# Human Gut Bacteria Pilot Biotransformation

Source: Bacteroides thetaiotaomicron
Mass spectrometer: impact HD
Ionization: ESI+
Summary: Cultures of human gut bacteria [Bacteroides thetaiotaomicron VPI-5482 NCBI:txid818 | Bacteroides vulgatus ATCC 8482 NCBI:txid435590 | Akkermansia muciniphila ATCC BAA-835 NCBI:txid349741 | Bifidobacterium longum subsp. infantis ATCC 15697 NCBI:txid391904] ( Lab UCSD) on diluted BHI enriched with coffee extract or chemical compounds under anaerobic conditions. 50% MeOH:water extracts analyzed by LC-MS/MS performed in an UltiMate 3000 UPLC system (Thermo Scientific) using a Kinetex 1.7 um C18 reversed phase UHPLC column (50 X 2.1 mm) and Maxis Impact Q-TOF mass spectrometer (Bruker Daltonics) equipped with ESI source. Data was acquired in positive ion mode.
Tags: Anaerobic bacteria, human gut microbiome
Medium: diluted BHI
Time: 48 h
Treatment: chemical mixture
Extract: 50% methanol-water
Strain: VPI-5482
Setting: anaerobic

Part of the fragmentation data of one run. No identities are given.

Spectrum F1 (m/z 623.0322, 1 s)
289.9254 | 0.05; 291.9189 | 0.04; 331.9400 | 0.09; 351.9465 | 0.07; 353.9427 | 0.04; 393.9602 | 0.17; 413.9671 | 0.13; 415.9618 | 0.12; 455.9810 | 0.16; 457.9749 | 0.06; 475.9872 | 0.18; 477.9834 | 0.31; 540.0034 | 0.81; 541.0049 | 0.12; 558.0148 | 0.29; 559.0162 | 0.04; 623.0318 | 1.00

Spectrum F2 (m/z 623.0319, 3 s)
289.9261 | 0.04; 331.9388 | 0.09; 351.9479 | 0.06; 393.9609 | 0.15; 413.9662 | 0.11; 415.9636 | 0.12; 455.9797 | 0.12; 457.9779 | 0.04; 475.9897 | 0.17; 477.9836 | 0.30; 540.0028 | 0.78; 541.0062 | 0.08; 558.0158 | 0.32; 623.0324 | 1.00

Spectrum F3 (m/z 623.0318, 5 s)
289.9253 | 0.05; 291.9226 | 0.04; 331.9390 | 0.10; 351.9468 | 0.08; 353.9422 | 0.05; 393.9609 | 0.17; 413.9667 | 0.11; 415.9638 | 0.15; 455.9800 | 0.13; 457.9781 | 0.05; 475.9880 | 0.19; 477.9832 | 0.30; 540.0033 | 0.84; 541.0043 | 0.10; 558.0146 | 0.28; 623.0327 | 1.00

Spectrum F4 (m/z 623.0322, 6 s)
289.9231 | 0.06; 331.9387 | 0.09; 351.9473 | 0.09; 353.9420 | 0.04; 373.9547 | 0.05; 393.9596 | 0.18; 395.9539 | 0.05; 413.9650 | 0.13; 415.9647 | 0.13; 455.9810 | 0.18; 457.9751 | 0.06; 475.9867 | 0.22; 477.9836 | 0.34; 478.9833 | 0.04; 540.0027 | 0.93; 541.0077 | 0.10; 558.0139 | 0.31; 623.0316 | 1.00

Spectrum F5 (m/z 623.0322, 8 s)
289.9258 | 0.04; 331.9385 | 0.08; 351.9466 | 0.06; 353.9409 | 0.04; 393.9609 | 0.18; 395.9546 | 0.04; 413.9675 | 0.12; 415.9639 | 0.11; 455.9804 | 0.17; 457.9751 | 0.05; 475.9877 | 0.19; 477.9836 | 0.31; 540.0030 | 0.90; 541.0070 | 0.10; 558.0148 | 0.28; 559.0215 | 0.04; 623.0314 | 1.00

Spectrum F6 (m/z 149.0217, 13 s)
66.9944 | 0.03; 67.9980 | 0.02; 73.9668 | 0.03; 83.9907 | 0.19; 84.0275 | 1.00; 85.0310 | 0.14; 130.0468 | 0.02

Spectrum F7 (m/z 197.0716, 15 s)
70.0073 | 0.02; 72.0240 | 1.00; 73.0287 | 0.02; 78.9674 | 0.06; 84.0266 | 0.06; 92.9935 | 0.02; 98.9284 | 0.06; 110.0264 | 0.03; 116.0235 | 0.03; 116.9457 | 0.03; 118.0418 | 0.94; 119.0453 | 0.03; 120.0230 | 0.11; 132.9171 | 0.07; 138.0277 | 0.03; 142.9163 | 0.02; 150.9325 | 0.04

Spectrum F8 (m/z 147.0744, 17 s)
60.9495 | 0.05; 70.8998 | 0.03; 72.8790 | 0.03; 83.9903 | 0.33; 84.0273 | 1.00; 84.9763 | 0.03; 85.0305 | 0.10; 85.9520 | 0.04; 88.9165 | 0.03; 90.8980 | 0.09; 94.9582 | 0.14; 95.0012 | 0.02; 100.8904 | 0.03; 102.0074 | 0.03; 103.9669 | 0.05; 104.0046 | 0.02; 116.8627 | 0.09; 117.9290 | 0.03; 124.9646 | 0.03; 132.9914 | 0.02; 134.8794 | 0.25; 144.8809 | 0.03

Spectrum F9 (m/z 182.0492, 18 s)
91.0028 | 1.00; 92.0061 | 0.07; 94.9987 | 0.42; 96.0026 | 0.03; 103.0049 | 0.03; 104.9969 | 0.04; 107.0021 | 0.19; 109.0176 | 0.04; 116.8639 | 0.04; 118.0205 | 0.07; 119.0048 | 0.57; 120.0082 | 0.05; 123.0004 | 0.42; 123.9490 | 0.09; 124.0043 | 0.04; 134.8785 | 0.16; 136.0351 | 0.67; 137.0384 | 0.05; 147.0056 | 0.07; 152.8928 | 0.06; 167.9189 | 0.02; 168.9275 | 0.02

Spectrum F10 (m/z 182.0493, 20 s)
91.0026 | 1.00; 92.0063 | 0.07; 94.9986 | 0.39; 96.0034 | 0.03; 103.0059 | 0.04; 104.9974 | 0.06; 107.0016 | 0.23; 108.0042 | 0.03; 109.0167 | 0.03; 118.0217 | 0.04; 119.0048 | 0.58; 120.0093 | 0.05; 123.0008 | 0.42; 123.9494 | 0.08; 124.0065 | 0.03; 134.8788 | 0.17; 136.0352 | 0.82; 137.0374 | 0.04; 140.9741 | 0.04; 147.0053 | 0.08; 152.8936 | 0.10; 167.9215 | 0.04

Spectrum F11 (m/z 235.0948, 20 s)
70.0077 | 0.05; 81.9990 | 0.06; 83.0063 | 0.06; 86.0438 | 0.12; 98.9263 | 0.21; 110.0247 | 1.00; 111.0281 | 0.05; 116.9417 | 0.11; 132.9172 | 0.11; 134.9556 | 0.09; 142.9164 | 0.05; 146.0221 | 0.19; 148.9353 | 0.06; 150.9309 | 0.10; 154.0364 | 0.05; 156.9445 | 0.06; 162.0670 | 0.14; 166.9480 | 0.05; 174.9586 | 0.08; 207.0958 | 0.09; 217.0818 | 0.09; 235.0950 | 0.45

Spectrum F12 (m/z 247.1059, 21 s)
72.0232 | 0.23; 83.9908 | 1.00; 84.0270 | 0.14; 84.9759 | 0.04; 84.9950 | 0.04; 86.0434 | 0.25; 102.0059 | 0.30; 110.0251 | 0.04; 116.0248 | 0.14; 118.0414 | 0.18; 129.0596 | 0.17; 130.0450 | 0.04; 132.0219 | 0.07; 138.0519 | 0.09; 153.8555 | 0.05; 155.0802 | 0.04; 168.8848 | 0.06; 175.0829 | 0.04; 183.0813 | 0.36; 184.0673 | 0.04; 184.0822 | 0.04; 186.8960 | 0.12

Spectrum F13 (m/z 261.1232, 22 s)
83.9919 | 0.23; 84.0277 | 0.40; 86.0435 | 1.00; 98.9261 | 0.38; 102.0056 | 0.11; 116.9409 | 0.20; 119.0045 | 0.16; 123.0007 | 0.30; 129.0610 | 0.10; 130.0081 | 0.26; 134.9557 | 0.15; 136.0350 | 0.52; 147.0046 | 0.09; 148.0236 | 0.19; 156.9910 | 0.22; 165.0190 | 0.23; 167.9492 | 0.22; 182.0504 | 0.11; 182.9749 | 0.59; 185.0623 | 0.11; 185.9622 | 0.50; 200.9886 | 0.59

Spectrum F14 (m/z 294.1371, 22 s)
86.0432 | 0.10; 86.9788 | 0.08; 87.9875 | 0.07; 96.9791 | 0.07; 98.0466 | 0.05; 98.9268 | 0.05; 111.9937 | 0.10; 126.9958 | 0.07; 128.0647 | 0.11; 132.0606 | 0.09; 143.0194 | 0.11; 161.0332 | 0.23; 164.0725 | 0.06; 182.0865 | 0.05; 194.9707 | 0.06; 210.0847 | 0.07; 212.1009 | 0.38; 230.1136 | 1.00; 231.1178 | 0.11; 248.1252 | 0.05; 258.1116 | 0.38; 276.1248 | 0.23

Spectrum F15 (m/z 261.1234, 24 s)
83.9918 | 0.07; 84.0278 | 0.27; 86.0435 | 0.59; 98.9256 | 0.61; 102.9216 | 0.05; 110.0254 | 0.05; 116.9409 | 0.34; 122.9999 | 0.06; 130.0083 | 0.07; 134.9552 | 0.13; 136.0364 | 0.07; 138.9771 | 0.15; 140.9715 | 0.08; 141.9621 | 0.05; 148.0217 | 0.16; 152.9709 | 0.06; 156.9909 | 0.34; 158.9646 | 0.06; 167.9481 | 0.23; 182.9743 | 0.60; 185.9622 | 0.72; 200.9879 | 1.00

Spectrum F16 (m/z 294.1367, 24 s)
84.0270 | 0.19; 86.0428 | 0.15; 86.9791 | 0.14; 87.9866 | 0.15; 98.9262 | 0.29; 107.0017 | 0.21; 110.0249 | 0.15; 116.0254 | 0.16; 116.9408 | 0.20; 128.0636 | 0.19; 132.9162 | 0.17; 136.0345 | 0.46; 161.0317 | 0.30; 176.9562 | 0.15; 194.9701 | 0.18; 212.1012 | 0.38; 230.1138 | 1.00; 231.1188 | 0.18; 236.9621 | 0.17; 258.1118 | 0.47; 275.1211 | 0.15; 276.1271 | 0.27

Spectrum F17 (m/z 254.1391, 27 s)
70.0067 | 0.03; 98.0107 | 0.08; 98.9259 | 0.11; 116.9413 | 0.07; 122.0528 | 0.02; 125.0275 | 0.22; 132.9181 | 0.03; 134.9558 | 0.03; 150.9313 | 0.03; 167.0835 | 0.28; 168.0873 | 0.02; 176.9573 | 0.02; 194.0989 | 0.05; 194.9697 | 0.04; 195.0831 | 1.00; 196.0861 | 0.10; 254.1389 | 0.10

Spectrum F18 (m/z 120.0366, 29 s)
64.9788 | 0.08; 76.9823 | 0.16; 79.9942 | 0.05; 89.9954 | 0.03; 91.0027 | 0.43; 92.0047 | 0.08; 93.0183 | 0.03; 94.9591 | 0.05; 94.9990 | 0.08; 95.9472 | 0.03; 101.9990 | 0.05; 103.0064 | 1.00; 104.0053 | 0.07; 104.9974 | 0.22; 118.0215 | 0.15; 120.0368 | 0.27

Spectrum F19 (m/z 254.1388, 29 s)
70.0071 | 0.03; 98.0104 | 0.10; 98.9259 | 0.28; 116.9413 | 0.13; 125.0279 | 0.21; 132.9172 | 0.07; 134.9555 | 0.08; 136.0220 | 0.04; 148.9341 | 0.04; 150.9305 | 0.08; 152.9698 | 0.03; 166.9488 | 0.03; 167.0837 | 0.27; 169.0994 | 0.04; 176.9564 | 0.07; 194.0991 | 0.05; 194.9696 | 0.08; 195.0830 | 1.00; 196.0863 | 0.09; 197.0971 | 0.05; 212.9847 | 0.03; 254.1403 | 0.10

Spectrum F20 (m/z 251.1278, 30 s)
70.0071 | 0.06; 98.0105 | 0.05; 98.9248 | 0.13; 110.0239 | 0.61; 116.9420 | 0.07; 120.0358 | 0.06; 125.0287 | 0.15; 132.9174 | 0.19; 134.9557 | 0.05; 136.0218 | 0.17; 148.9340 | 0.26; 150.9307 | 0.21; 166.9491 | 0.11; 167.0847 | 0.39; 178.1012 | 0.13; 188.8918 | 0.07; 192.9322 | 0.19; 194.9689 | 0.05; 195.0827 | 1.00; 210.9451 | 0.12; 223.1300 | 0.06; 251.1275 | 0.12

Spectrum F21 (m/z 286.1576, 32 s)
70.0072 | 0.16; 72.0233 | 0.19; 84.0283 | 0.04; 86.0440 | 0.02; 110.0241 | 0.02; 112.0057 | 0.03; 116.0254 | 1.00; 117.0282 | 0.03; 129.0600 | 0.04; 136.0354 | 0.02; 141.0254 | 0.02; 143.0783 | 0.11; 163.0485 | 0.02; 168.9256 | 0.02; 169.0637 | 0.02; 170.9246 | 0.03; 171.0801 | 0.04; 175.0849 | 0.03; 181.0628 | 0.10; 187.0772 | 0.28; 211.0801 | 0.08; 229.0752 | 0.08

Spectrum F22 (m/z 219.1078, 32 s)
71.8955 | 0.04; 72.0257 | 0.04; 86.0431 | 0.37; 98.9257 | 1.00; 99.9295 | 0.04; 110.0244 | 0.04; 116.9408 | 0.55; 117.9433 | 0.05; 128.0629 | 0.05; 132.0034 | 0.04; 132.0596 | 0.15; 134.9553 | 0.28; 142.9539 | 0.13; 144.9310 | 0.04; 145.9404 | 0.27; 152.9711 | 0.11; 158.0256 | 0.04; 158.9698 | 0.17; 160.9668 | 0.50; 163.9624 | 0.06; 176.9517 | 0.03; 178.9762 | 0.03

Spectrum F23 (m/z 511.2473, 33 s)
70.0066 | 0.14; 127.0442 | 1.00; 128.0483 | 0.10; 129.0581 | 0.06; 155.0450 | 0.79; 156.0477 | 0.05; 171.0423 | 0.13; 187.0762 | 0.52; 230.1137 | 0.03; 242.1252 | 0.05; 244.1059 | 0.11; 250.0967 | 0.08; 268.1100 | 0.13; 269.1121 | 0.04; 297.1359 | 0.05; 325.1351 | 0.15; 357.1640 | 0.28; 358.1694 | 0.07; 454.2248 | 0.22; 455.2314 | 0.03; 493.2355 | 0.06; 511.2457 | 0.23

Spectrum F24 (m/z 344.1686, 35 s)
70.0069 | 0.13; 72.0230 | 0.34; 83.9914 | 0.15; 84.0274 | 0.09; 86.0430 | 0.05; 102.0060 | 0.35; 104.9858 | 0.05; 116.0254 | 1.00; 117.0299 | 0.06; 129.0600 | 0.24; 130.0078 | 0.03; 130.0600 | 0.03; 181.0656 | 0.06; 183.0803 | 0.03; 201.0943 | 0.45; 202.0957 | 0.04; 209.0650 | 0.03; 227.0779 | 0.54; 228.0793 | 0.07; 229.0932 | 0.14; 230.0911 | 0.04; 246.1614 | 0.03

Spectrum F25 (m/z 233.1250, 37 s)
70.8990 | 0.17; 74.0029 | 0.16; 84.0292 | 0.10; 86.0433 | 0.10; 90.8973 | 0.16; 98.9263 | 0.39; 108.9116 | 0.10; 116.9407 | 0.30; 130.9223 | 0.10; 132.9168 | 1.00; 134.9545 | 0.10; 142.9150 | 0.14; 148.9340 | 0.48; 150.9303 | 0.96; 156.9236 | 0.10; 166.9484 | 0.25; 168.9262 | 0.10; 168.9452 | 0.13; 177.9043 | 0.12; 192.9308 | 0.26; 195.9185 | 0.10; 210.9443 | 0.23

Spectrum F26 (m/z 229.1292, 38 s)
70.0076 | 1.00; 71.0097 | 0.07; 74.8741 | 0.09; 78.9664 | 0.06; 110.0232 | 0.05; 125.0275 | 0.12; 148.9352 | 0.06; 150.9306 | 0.06; 156.0010 | 0.04; 170.9266 | 0.05; 181.0648 | 0.19; 185.9631 | 0.06; 229.1314 | 0.10

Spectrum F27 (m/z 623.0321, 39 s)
289.9249 | 0.04; 331.9382 | 0.07; 351.9468 | 0.07; 393.9595 | 0.13; 395.9568 | 0.04; 413.9673 | 0.10; 415.9642 | 0.10; 455.9796 | 0.12; 457.9780 | 0.04; 475.9875 | 0.16; 477.9832 | 0.31; 540.0032 | 0.75; 541.0039 | 0.08; 558.0143 | 0.28; 623.0316 | 1.00

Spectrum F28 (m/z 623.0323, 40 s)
289.9255 | 0.04; 331.9398 | 0.06; 351.9452 | 0.06; 393.9615 | 0.17; 395.9574 | 0.04; 413.9681 | 0.12; 415.9646 | 0.12; 455.9801 | 0.15; 457.9752 | 0.05; 475.9885 | 0.18; 477.9827 | 0.33; 478.9835 | 0.04; 540.0023 | 0.87; 541.0068 | 0.09; 558.0146 | 0.31; 559.0184 | 0.05; 623.0324 | 1.00

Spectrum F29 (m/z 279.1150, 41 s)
70.0075 | 0.06; 91.0027 | 0.18; 98.9258 | 0.11; 114.0097 | 0.02; 116.0256 | 0.24; 116.9409 | 0.05; 118.0209 | 0.02; 119.0046 | 0.19; 120.0371 | 0.02; 134.9559 | 0.02; 136.0352 | 1.00; 137.0381 | 0.07

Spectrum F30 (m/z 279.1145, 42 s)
70.0067 | 0.07; 91.0026 | 0.22; 98.9261 | 0.09; 116.0257 | 0.25; 116.9414 | 0.05; 118.0203 | 0.03; 119.0049 | 0.25; 120.0362 | 0.02; 134.9553 | 0.03; 136.0352 | 1.00; 137.0390 | 0.09
